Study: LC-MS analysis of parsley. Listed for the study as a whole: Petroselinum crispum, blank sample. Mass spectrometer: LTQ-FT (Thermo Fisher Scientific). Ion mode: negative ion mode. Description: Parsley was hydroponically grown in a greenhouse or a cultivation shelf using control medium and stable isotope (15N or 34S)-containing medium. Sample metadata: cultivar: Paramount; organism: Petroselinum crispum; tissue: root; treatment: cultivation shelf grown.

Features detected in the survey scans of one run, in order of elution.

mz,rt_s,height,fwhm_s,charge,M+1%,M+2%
485.0601,1487,1.5e4,22,-,-,-
385.1236,1489,3.3e4,15,1,26,-
749.2475,1489,2.5e4,15,2,95,-
207.0868,1489,2.4e4,15,-,-,-
690.9126,1489,2.3e4,11,-,-,-
614.1457,1489,2.3e4,13,-,-,-
1117.8962,1489,2.2e4,8,2,78,-
483.0752,1489,2.0e4,17,-,-,-
552.7352,1489,1.9e4,11,-,-,-
437.0970,1489,1.9e4,24,-,-,-
539.1253,1489,1.8e4,24,-,-,-
437.1064,1489,1.8e4,19,-,-,-
727.2296,1489,1.8e4,13,-,-,-
485.1989,1489,1.6e4,17,-,-,-
789.6130,1489,1.5e4,11,-,-,-
453.1226,1489,1.5e4,19,-,-,-
1105.4515,1489,1.4e4,13,-,-,-
723.2308,1489,1.2e4,13,-,-,-
473.1512,1491,6.1e4,17,1,20,-
919.3156,1491,5.2e4,15,2,78,-
843.1051,1491,4.5e4,17,-,-,-
1247.4814,1491,4.4e4,11,2,116,-
964.8375,1491,4.1e4,17,-,-,-
1089.3852,1491,3.8e4,13,2,109,-
962.2559,1491,3.7e4,17,-,-,-
469.0964,1491,3.3e4,22,-,-,-
679.2665,1491,3.0e4,13,-,-,-
959.6884,1491,3.0e4,17,-,-,-
750.2112,1491,3.0e4,17,-,-,-
715.2432,1491,2.7e4,17,-,-,-
519.2150,1491,2.7e4,17,2,47,-
747.0945,1491,2.7e4,17,-,-,-
947.8272,1491,2.6e4,13,2,75,-
443.1406,1491,2.6e4,15,-,-,-
748.6497,1491,2.5e4,17,-,-,-
560.3248,1491,2.5e4,17,-,-,-
614.1576,1491,2.4e4,11,-,-,-
562.0763,1491,2.1e4,17,-,-,-
846.0803,1491,2.0e4,17,1,76,-
610.5705,1491,1.9e4,17,-,-,-
560.7617,1491,1.9e4,17,-,-,-
1348.9416,1491,1.9e4,20,-,-,-
1072.3163,1491,1.8e4,13,-,-,-
777.7576,1491,1.8e4,13,-,-,-
480.4937,1491,1.8e4,17,-,-,-
552.7454,1491,1.8e4,13,-,-,-
703.2248,1491,1.7e4,15,-,-,-
518.4666,1491,1.6e4,17,2,73,-
482.1039,1491,1.6e4,17,-,-,-
966.1332,1491,1.6e4,17,-,-,-
1343.9018,1491,1.5e4,19,-,-,-
751.7792,1491,1.5e4,15,-,-,-
518.8404,1491,1.5e4,17,-,-,-
839.1709,1491,1.5e4,17,-,-,-
1354.0206,1491,1.5e4,17,-,-,-
518.3419,1491,1.4e4,15,-,-,-
479.8528,1491,1.4e4,17,-,-,-
517.3478,1491,1.3e4,17,-,-,-
253.0928,1491,1.3e4,37,-,-,-
963.5443,1491,1.3e4,17,-,-,-
898.3174,1491,1.2e4,11,-,-,-
732.1774,1493,6.5e4,15,1,23,-
517.7202,1493,4.4e4,17,-,-,-
562.9560,1493,4.3e4,17,-,-,-
429.1249,1493,4.0e4,17,1,22,-
424.1461,1493,3.9e4,13,1,16,-
614.7450,1493,3.7e4,17,-,-,-
561.1992,1493,3.6e4,17,-,-,-
612.6506,1493,3.3e4,17,-,-,-
385.1252,1493,3.2e4,17,1,26,-
1124.1289,1493,3.1e4,17,-,-,-
563.8386,1493,3.0e4,17,-,-,-
1120.6258,1493,3.0e4,17,-,-,-
673.2260,1493,2.9e4,17,-,-,-
1127.6531,1493,2.8e4,15,-,-,-
967.4327,1493,2.7e4,17,-,-,-
207.0876,1493,2.6e4,15,-,-,-
677.0280,1493,2.4e4,17,-,-,-
520.7183,1493,2.4e4,17,-,-,-
1122.3744,1493,2.3e4,17,-,-,-
1043.3624,1493,2.2e4,11,-,-,-
1125.8883,1493,2.1e4,17,-,-,-
675.7561,1493,2.0e4,19,-,-,-
674.4887,1493,2.0e4,17,-,-,-
841.1331,1493,1.9e4,17,-,-,-
481.1365,1493,1.9e4,17,-,-,-
520.4673,1493,1.8e4,17,2,55,-
615.7977,1493,1.8e4,17,-,-,-
809.2332,1493,1.6e4,15,-,-,-
516.9758,1493,1.6e4,17,2,60,-
520.3418,1493,1.5e4,17,2,41,-
517.9687,1493,1.4e4,17,-,-,-
671.9682,1493,1.4e4,17,-,-,-
1118.8858,1493,1.3e4,19,-,-,-
518.0931,1493,1.3e4,17,2,72,-
481.7810,1493,1.3e4,17,-,-,-
385.1524,1493,1.3e4,13,-,-,-
385.1487,1493,1.2e4,13,-,-,-
570.1498,1496,4.3e4,15,-,-,-
545.2088,1496,2.5e4,17,1,26,-
690.9331,1496,1.5e4,20,-,-,-
661.1832,1498,4.4e4,13,1,27,-
622.2210,1502,1.4e4,11,-,-,-
253.0930,1505,1.3e4,67,-,-,-
295.1032,1507,2.7e4,11,1,12,-
693.2453,1513,1.9e4,16,1,24,-
875.2672,1513,1.3e4,14,1,44,-
547.1880,1516,5.6e4,23,1,20,4
795.2768,1516,4.7e4,19,1,34,8
775.3976,1520,3.1e4,10,1,36,8
377.2557,1520,2.6e4,12,1,26,-
381.1302,1525,2.6e4,15,1,16,-
420.0967,1533,5.4e4,12,1,17,4
818.2385,1533,1.3e4,12,1,41,-
562.1188,1543,1.4e4,12,1,22,-
402.1251,1557,2.1e4,16,1,15,-
606.1609,1560,4.8e4,21,1,25,7
425.1297,1562,2.9e4,19,1,13,-
368.0986,1562,2.8e4,33,1,19,-
635.2402,1562,1.7e4,12,1,29,-
537.1459,1562,1.3e4,23,1,21,-
295.1033,1564,4.0e4,14,1,11,-
469.1197,1564,2.7e4,19,1,25,-
693.2456,1569,1.8e4,11,1,21,-
875.2669,1573,5.3e4,9,1,34,9
691.2297,1576,1.4e4,11,1,32,-
547.1880,1576,1.2e4,17,1,26,-
429.1612,1578,1.3e4,22,1,23,-
409.1713,1581,3.1e4,29,1,18,-
517.1771,1596,3.3e4,18,1,17,-
348.0757,1599,1.8e4,21,1,13,-
478.0593,1601,2.7e4,18,1,14,10
425.1298,1609,2.1e4,13,1,20,-
469.1197,1609,1.8e4,13,1,18,-
535.1665,1612,2.2e4,18,1,23,3
461.1297,1614,5.8e4,18,1,20,2
606.1608,1617,5.1e4,13,1,22,4
409.1712,1617,5.0e4,13,1,16,-
368.0985,1619,3.9e4,21,1,15,-
429.1611,1619,2.8e4,15,1,18,-
441.1612,1619,1.3e4,21,1,16,-
537.1458,1622,2.0e4,13,1,23,-
348.0757,1627,1.4e4,13,1,11,-
411.1506,1630,3.4e4,23,1,17,-
457.1560,1630,2.1e4,28,1,20,-
911.2887,1630,1.6e4,16,1,35,12
517.1772,1632,3.0e4,16,1,23,-
535.0808,1632,1.4e4,18,1,20,-
749.2354,1635,2.5e4,18,1,30,10
587.1826,1638,3.3e4,13,1,24,6
253.0929,1640,1.2e4,25,1,10,-
763.2141,1645,1.8e4,16,1,31,-
925.2674,1645,1.5e4,16,1,39,-
449.1300,1649,1.2e4,13,1,15,-
939.2468,1651,6.5e4,16,1,43,11
347.0983,1656,6.5e4,25,1,14,-
597.1132,1656,2.3e4,23,1,30,-
535.1668,1656,1.6e4,13,1,28,-
461.1301,1658,5.7e4,11,1,18,-
597.2038,1660,2.1e4,16,1,26,-
409.1715,1663,4.0e4,16,1,16,-
753.3035,1663,1.5e4,14,1,31,-
301.0928,1663,1.3e4,25,1,13,-
925.2681,1665,1.4e4,11,-,-,-
825.3240,1665,1.3e4,14,1,34,-
411.1508,1667,2.4e4,14,-,-,-
749.2356,1667,1.7e4,9,1,34,-
435.1144,1672,1.3e4,16,-,-,-
373.0445,1674,3.2e4,30,1,11,-
617.2087,1676,1.4e4,24,1,37,-
587.1831,1683,2.1e4,16,1,20,-
487.1669,1685,3.7e4,16,1,23,-
573.2403,1685,2.7e4,12,1,25,-
542.2092,1685,2.7e4,14,1,20,-
964.8379,1685,2.2e4,19,-,-,-
962.2549,1685,2.0e4,21,-,-,-
760.2089,1685,1.9e4,12,1,40,-
959.6855,1685,1.6e4,19,-,-,-
967.4350,1685,1.5e4,19,-,-,-
777.2126,1685,1.4e4,14,1,33,-
790.3255,1685,1.4e4,14,1,45,-
253.0929,1685,1.3e4,44,-,-,-
542.2455,1685,1.3e4,12,1,45,-
389.1219,1687,5.8e4,16,1,18,34
753.3036,1687,4.0e4,9,1,37,-
843.1051,1687,2.2e4,16,-,-,-
825.3236,1687,2.2e4,21,1,36,-
517.7193,1687,2.2e4,19,-,-,-
562.9566,1687,2.1e4,19,-,-,-
561.1989,1687,1.7e4,21,-,-,-
483.1123,1687,1.7e4,16,1,18,-
939.2477,1687,1.6e4,12,1,44,-
750.2117,1687,1.6e4,21,-,-,-
399.1577,1687,1.5e4,14,1,21,-
614.7461,1687,1.5e4,21,-,-,-
612.6503,1687,1.5e4,19,-,-,-
861.2280,1687,1.5e4,12,1,40,-
747.0929,1687,1.4e4,19,-,-,-
1120.6240,1687,1.4e4,16,-,-,-
563.8397,1687,1.4e4,19,-,-,-
1124.1291,1687,1.4e4,16,-,-,-
748.6492,1687,1.3e4,19,-,-,-
1127.6559,1687,1.2e4,14,-,-,-
399.1387,1687,1.2e4,12,1,25,-
425.1299,1688,5.7e4,14,1,17,-
597.2038,1688,1.6e4,12,-,-,-
485.1877,1688,1.3e4,16,-,-,-
489.1248,1695,1.7e4,21,1,27,-
301.0928,1698,2.5e4,14,-,-,-
435.1143,1702,1.3e4,15,1,21,-
381.0496,1705,2.6e4,28,-,-,-
595.1879,1707,1.5e4,17,1,24,-
249.0979,1710,4.9e4,7,-,-,-
433.1352,1710,4.2e4,22,1,19,-
429.1614,1710,4.1e4,15,1,13,-
496.1310,1710,2.2e4,22,1,15,-
597.1131,1710,1.9e4,12,1,21,-
409.0447,1710,1.5e4,29,-,-,-
380.1562,1712,3.1e4,12,1,16,-
361.1141,1712,2.1e4,20,1,17,-
366.2036,1715,4.8e4,12,1,18,-
674.2519,1715,4.1e4,17,1,29,-
609.2039,1715,3.2e4,15,1,30,-
320.1981,1715,2.4e4,12,1,15,-
475.1671,1715,2.1e4,17,1,17,-
339.0934,1717,2.7e4,17,-,-,-
635.2044,1717,2.0e4,27,1,31,-
640.0947,1717,1.8e4,17,1,19,-
422.1304,1717,1.7e4,46,1,24,-
908.3898,1717,1.5e4,12,1,44,-
587.1705,1717,1.2e4,19,1,47,-
295.1035,1720,6.0e4,17,1,11,-
625.1390,1720,2.7e4,17,1,23,-
749.2727,1720,1.7e4,14,1,36,-
609.1652,1720,1.3e4,17,1,29,-
765.2674,1722,3.6e4,14,1,32,-
455.1771,1722,2.3e4,19,1,18,-
471.1720,1724,6.0e4,14,1,19,-
373.0446,1724,2.4e4,14,1,12,-
489.1251,1724,1.7e4,12,1,25,-
768.1645,1727,3.1e4,22,1,27,11
655.2453,1729,1.3e4,14,1,26,-
674.2514,1737,4.8e4,13,1,25,6
380.1561,1737,4.7e4,12,1,14,-
645.2250,1742,2.8e4,17,1,22,-
361.1140,1742,2.7e4,15,-,-,-
455.1771,1742,2.3e4,12,-,-,-
609.2038,1744,4.2e4,12,1,23,-
381.0497,1744,2.7e4,10,1,16,-
625.1390,1744,1.8e4,15,-,-,-
640.0947,1744,1.7e4,15,1,15,-
611.0925,1744,1.6e4,15,1,25,-
749.2728,1744,1.5e4,12,1,31,-
433.1353,1747,5.1e4,15,1,17,-
295.1035,1747,5.1e4,17,1,10,-
356.0836,1747,3.0e4,39,-,-,-
724.2305,1747,2.4e4,15,1,37,-
339.0933,1747,2.1e4,17,1,13,-
600.2146,1749,1.4e4,12,1,29,-
763.2511,1749,1.3e4,12,1,28,-
657.2610,1751,1.8e4,17,1,31,-
353.1453,1751,1.6e4,19,1,24,-
469.1562,1754,3.1e4,17,1,20,-
496.1308,1754,2.1e4,12,1,22,-
416.1410,1754,1.3e4,12,-,-,-
614.2927,1756,4.1e4,9,1,30,-
249.0982,1756,1.8e4,19,-,-,-
409.0444,1756,1.4e4,14,-,-,-
366.2033,1759,6.2e4,12,1,19,-
320.1977,1759,2.6e4,12,1,19,-
383.1935,1759,2.1e4,9,-,-,-
351.1295,1763,2.4e4,19,1,14,-
513.0918,1766,3.7e4,24,1,18,4
218.1031,1771,1.7e4,12,-,-,-
409.1713,1773,4.7e4,17,1,19,-
476.1407,1773,1.7e4,15,1,21,-
537.0965,1776,1.9e4,17,1,18,-
469.1561,1778,3.6e4,15,1,22,-
863.2459,1783,5.0e4,12,1,42,11
494.1150,1783,3.7e4,17,1,17,-
565.1409,1785,2.0e4,17,1,25,-
467.0961,1785,1.5e4,17,-,-,-
560.1618,1785,1.4e4,17,1,31,-
279.1084,1785,1.4e4,10,-,-,-
218.1034,1788,5.1e4,15,1,8,-
309.1189,1790,1.4e4,32,1,12,-
541.2136,1793,1.8e4,17,1,27,-
218.1034,1795,6.8e4,10,1,11,-
498.2191,1795,3.0e4,15,1,18,-
727.1929,1800,4.0e4,24,1,27,7
395.1920,1802,1.2e4,10,-,-,-
425.1299,1805,1.6e4,15,1,18,-
863.2458,1807,7.3e4,12,1,39,12
711.2349,1807,4.9e4,14,1,29,6
494.1150,1807,4.5e4,14,1,18,3
480.0751,1807,2.2e4,17,1,14,-
565.1410,1807,2.1e4,14,1,28,-
560.1618,1807,2.0e4,14,1,21,-
467.0962,1807,1.5e4,14,1,20,40
513.0918,1810,3.8e4,14,1,15,-
375.1659,1810,2.5e4,17,1,15,-
279.1085,1812,4.0e4,29,1,13,-
433.0986,1819,6.2e4,19,1,19,-
395.1920,1824,3.0e4,14,1,15,-
563.1250,1826,6.8e4,17,1,24,3
517.1561,1826,2.5e4,14,1,23,-
523.2032,1829,1.5e4,36,1,22,-
513.1824,1831,4.2e4,12,1,20,-
511.0761,1831,1.7e4,21,1,19,-
377.1452,1831,1.2e4,16,1,20,-
823.3081,1838,6.0e4,12,1,37,-
725.2501,1838,1.2e4,14,1,33,-
887.3029,1843,1.5e4,12,1,36,-
433.0986,1848,5.2e4,17,1,19,-
517.1561,1848,2.0e4,15,1,30,-
509.1875,1848,1.8e4,15,1,20,-
563.1252,1850,4.2e4,14,1,21,-
597.2035,1850,1.5e4,14,1,29,-
823.3079,1855,6.9e4,12,1,35,10
873.2877,1855,1.6e4,14,1,42,-
458.1303,1857,1.8e4,16,1,20,-
757.2766,1859,3.1e4,11,1,36,-
839.3395,1859,2.1e4,13,1,32,-
392.0833,1859,2.1e4,23,-,-,-
511.0761,1859,1.5e4,16,1,20,-
365.0643,1859,1.2e4,16,1,19,28
643.1878,1862,2.1e4,13,1,34,-
359.0983,1864,3.5e4,16,1,14,-
427.1819,1864,1.4e4,13,1,16,-
351.1196,1866,1.4e4,16,-,-,-
531.1354,1868,2.8e4,14,1,29,8
379.1608,1870,1.2e4,16,1,23,-
439.1455,1873,2.2e4,14,1,16,-
447.1142,1875,4.2e4,15,1,16,-
409.0444,1880,1.2e4,17,-,-,-
537.1458,1885,2.0e4,12,1,25,5
437.1298,1888,1.7e4,15,1,21,-
549.1460,1890,1.7e4,15,1,23,-
519.1354,1898,2.4e4,18,1,24,-
968.2825,1898,1.4e4,18,1,42,-
485.0063,1903,6.8e4,30,1,17,9
683.1127,1903,1.8e4,20,1,24,-
449.1663,1905,1.7e4,28,-,-,-
515.0169,1908,1.3e4,30,1,15,9
472.1584,1910,1.9e4,15,1,26,-
547.1304,1918,2.2e4,15,1,25,-
671.1499,1918,1.6e4,18,1,32,-
483.1354,1918,1.4e4,15,1,22,-
391.1608,1920,5.5e4,18,1,18,2
525.2189,1933,1.6e4,66,1,27,-
469.1925,1950,1.7e4,30,1,23,-
411.1268,1953,5.1e4,24,1,20,-
424.1539,1955,3.2e4,32,1,6,4
599.1980,1960,2.3e4,15,1,31,-
731.2608,1963,1.4e4,14,1,28,-
413.1663,1965,1.7e4,17,1,19,-
585.2186,1965,1.5e4,17,1,23,-
771.1984,1967,2.8e4,21,1,35,-
569.2087,1967,1.3e4,27,1,30,-
769.2401,1970,5.2e4,31,1,35,9
539.1980,1970,2.2e4,19,1,22,-
497.1066,1970,1.2e4,14,-,-,-
784.1489,1972,3.4e4,34,1,27,8
645.2608,1972,1.7e4,29,1,34,-
523.2033,1975,3.2e4,26,1,20,-
483.1719,1977,6.0e4,14,1,19,-
519.1718,1977,3.1e4,29,-,-,-
545.1546,1977,3.0e4,29,-,-,-
739.2657,1979,3.7e4,15,1,29,8
583.2031,1982,3.9e4,15,1,31,-
493.1925,1982,2.3e4,24,1,21,-
615.2138,1984,5.1e4,29,1,27,5
263.1136,1984,2.7e4,31,1,10,-
307.1033,1984,2.2e4,34,-,-,-
521.1512,1984,1.6e4,15,1,19,-
524.1257,1992,3.9e4,15,1,20,-
497.1066,1992,1.4e4,15,1,15,34
353.0512,1994,1.4e4,17,-,-,-
557.1721,1996,2.8e4,17,1,20,-
494.1515,1996,2.5e4,15,1,21,-
667.2088,1999,2.2e4,27,1,26,-
345.1191,1999,1.7e4,17,1,13,-
361.1503,2001,3.3e4,24,1,17,-
583.2030,2004,4.7e4,15,-,-,-
329.0878,2006,1.7e4,15,1,16,-
585.2185,2009,2.5e4,15,-,-,-
467.0500,2013,5.8e4,16,1,14,5
343.1034,2018,2.4e4,16,1,13,-
407.1723,2020,7.2e4,13,1,23,-
599.0922,2020,5.4e4,16,1,19,6
387.0931,2020,3.8e4,16,1,15,-
389.1088,2020,2.8e4,16,1,14,-
775.1931,2020,1.3e4,11,1,35,-
383.1016,2023,5.4e4,30,1,14,-
449.1664,2023,3.4e4,25,1,18,-
515.1042,2025,1.4e4,15,1,22,-
527.2346,2027,5.9e4,25,1,25,3
829.2153,2029,5.0e4,13,1,28,13
904.2809,2033,1.4e4,12,-,-,-
611.1616,2040,7.2e4,27,1,28,-
